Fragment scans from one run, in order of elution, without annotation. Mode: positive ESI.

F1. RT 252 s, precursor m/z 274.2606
mz,intensity
70.0331,30
71.0534,6
85.0705,6
88.0463,97
102.0636,40
106.0588,91
212.2204,12
230.2311,35
231.2339,6
256.2485,191
257.2517,24
274.2603,999

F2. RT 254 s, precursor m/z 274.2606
mz,intensity
70.0322,43
71.0534,13
84.9284,10
88.0463,144
102.0617,38
106.0589,93
116.9712,13
147.0949,11
230.2309,53
233.1235,10
256.2477,191
257.2511,23
274.2601,999

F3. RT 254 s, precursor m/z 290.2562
mz,intensity
88.0463,164
118.0602,49
122.0551,31
242.2324,999
243.2357,140
272.2443,46
290.2563,414

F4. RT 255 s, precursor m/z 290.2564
mz,intensity
88.0464,218
118.0606,79
122.0552,38
242.2319,999
243.2350,127
272.2449,36
290.2563,328

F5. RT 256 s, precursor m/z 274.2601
mz,intensity
71.0307,43
79.0234,36
84.9290,48
88.0447,128
102.0643,85
106.0572,85
212.2152,56
254.2328,43
256.2482,240
274.2599,999

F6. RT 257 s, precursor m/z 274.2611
mz,intensity
70.0334,41
86.0299,113
100.0474,187
105.0423,27
106.0589,53
177.0715,40
185.0594,24
212.2250,26
235.1500,43
254.2327,999
255.2371,157
256.2484,86
272.2444,135
274.2610,499

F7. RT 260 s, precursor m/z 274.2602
mz,intensity
156.9591,68
205.0803,55
254.2357,150
256.2508,164
274.2609,999

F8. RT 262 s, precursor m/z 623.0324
mz,intensity
289.9332,47
331.9456,97
351.9499,70
393.9633,167
413.9710,113
415.9652,110
455.9825,152
457.9814,49
475.9894,186
477.9862,307
540.0045,891
541.0036,95
558.0141,259
623.0331,999

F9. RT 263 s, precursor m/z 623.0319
mz,intensity
289.9310,65
331.9436,102
351.9500,76
393.9633,179
413.9711,102
415.9645,136
455.9818,158
457.9784,50
475.9896,161
477.9866,307
540.0039,866
541.0055,88
558.0138,244
623.0317,999

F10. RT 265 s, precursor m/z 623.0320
mz,intensity
289.9305,63
331.9419,112
351.9533,75
393.9637,223
413.9695,134
415.9670,125
455.9816,156
457.9798,59
475.9883,244
477.9851,291
540.0035,911
541.0077,87
558.0139,329
623.0313,999

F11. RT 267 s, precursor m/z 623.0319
mz,intensity
289.9292,53
331.9440,105
351.9522,66
393.9624,197
413.9724,147
415.9671,113
455.9824,176
457.9775,49
475.9883,173
477.9852,359
540.0042,969
541.0068,83
558.0158,324
623.0319,999

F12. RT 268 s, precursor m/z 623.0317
mz,intensity
289.9308,44
331.9435,72
351.9492,71
353.9451,44
393.9648,172
413.9679,129
415.9640,114
455.9821,150
475.9902,189
477.9849,295
540.0038,833
541.0078,91
558.0156,275
623.0318,999

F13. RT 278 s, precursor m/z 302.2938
mz,intensity
70.0319,25
81.0394,17
88.0471,46
102.0646,40
106.0592,138
258.2650,25
270.1773,23
284.2823,170
285.2866,17
302.2929,999

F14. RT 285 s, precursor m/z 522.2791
mz,intensity
88.0120,62
93.0419,45
95.0580,94
98.9557,127
106.0216,44
154.9883,232
161.1088,52
173.0004,118
245.2084,64
260.0408,38
263.2227,130
337.2647,999
338.2678,250
350.2637,130

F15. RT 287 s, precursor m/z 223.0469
mz,intensity
73.0164,81
151.0009,73
169.0126,50
176.9654,57
190.9821,666
191.9815,121
192.9798,82
196.9568,61
207.0139,999
208.0139,150
208.9937,801
209.9937,166
210.9923,91
214.9692,62

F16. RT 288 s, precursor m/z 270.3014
mz,intensity
123.0670,48
186.2006,241
187.2058,78
270.3019,999

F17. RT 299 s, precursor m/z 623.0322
mz,intensity
289.9306,52
331.9432,127
351.9537,88
393.9632,263
413.9722,136
415.9655,132
455.9829,194
457.9783,64
475.9905,233
477.9841,332
540.0047,963
541.0054,96
558.0136,338
623.0306,999

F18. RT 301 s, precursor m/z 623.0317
mz,intensity
289.9305,60
331.9430,101
351.9502,68
393.9645,219
413.9720,107
415.9645,117
455.9838,197
457.9779,66
475.9896,222
477.9850,366
540.0035,883
541.0052,103
558.0154,286
623.0323,999

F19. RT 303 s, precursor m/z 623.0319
mz,intensity
289.9289,67
331.9452,105
351.9509,78
393.9622,216
413.9690,112
415.9653,97
455.9826,170
457.9784,81
475.9892,201
477.9845,358
540.0039,926
541.0059,104
558.0145,291
623.0315,999

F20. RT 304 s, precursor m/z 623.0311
mz,intensity
289.9309,56
331.9456,102
351.9485,90
393.9622,214
413.9713,141
415.9663,158
455.9825,176
457.9788,59
475.9898,204
477.9837,312
540.0048,907
541.0059,103
558.0164,301
623.0320,999

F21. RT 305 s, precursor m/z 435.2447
mz,intensity
81.0401,234
95.0561,181
98.9557,644
107.0585,99
109.0749,243
123.0899,190
133.0775,173
137.1085,146
154.9880,776
173.0014,197
245.2118,129
263.2230,332
337.2640,999
338.2668,204

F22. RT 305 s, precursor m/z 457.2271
mz,intensity
107.0581,37
120.9381,40
123.0881,39
149.1113,38
176.9728,67
194.9826,374
337.2639,477
338.2681,95
359.2480,46
377.2562,165
439.2145,164
457.2279,999

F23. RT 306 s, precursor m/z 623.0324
mz,intensity
269.9216,48
289.9298,67
331.9441,90
351.9510,70
393.9640,148
413.9689,100
415.9664,127
455.9815,147
475.9903,160
477.9859,303
540.0048,795
541.0076,86
558.0150,284
623.0323,999

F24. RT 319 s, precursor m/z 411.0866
mz,intensity
154.9871,29
209.0059,25
227.0248,25
409.2369,34
411.0869,999

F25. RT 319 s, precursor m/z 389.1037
mz,intensity
149.0216,135
167.0325,107
207.0137,339
208.0147,70
223.0467,531
224.0471,106
225.0259,999
226.0266,213
227.0237,87
281.0366,194
283.0192,74
299.0499,414
300.0490,87
301.0496,75

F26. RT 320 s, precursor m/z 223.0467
mz,intensity
116.9397,67
133.0726,73
190.9827,999
191.9811,112
192.9782,70
207.0143,835
208.0164,85
208.9933,995
209.9925,115
210.9893,127

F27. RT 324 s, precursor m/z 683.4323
mz,intensity
437.1793,49
622.0297,206
623.0366,71
681.2817,56
683.4361,999

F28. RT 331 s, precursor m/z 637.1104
mz,intensity
130.0757,44
176.0473,50
637.1077,999

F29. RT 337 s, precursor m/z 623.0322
mz,intensity
331.9425,113
333.9402,49
351.9515,62
393.9634,177
413.9707,120
415.9656,106
455.9829,159
457.9787,51
475.9906,169
477.9860,331
540.0026,767
541.0074,88
558.0137,243
623.0321,999

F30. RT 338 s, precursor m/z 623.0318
mz,intensity
291.9242,53
331.9420,108
351.9494,62
393.9626,197
413.9694,126
415.9677,117
455.9825,203
457.9799,61
475.9897,157
477.9855,321
540.0031,927
541.0078,108
558.0131,259
623.0318,999

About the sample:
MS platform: impact HD
Sample: run type: blank
Study: Mount Pisgah Mushrooms 2019 Samples
Keywords: Mushrooms, Mount Pisgah
Accession: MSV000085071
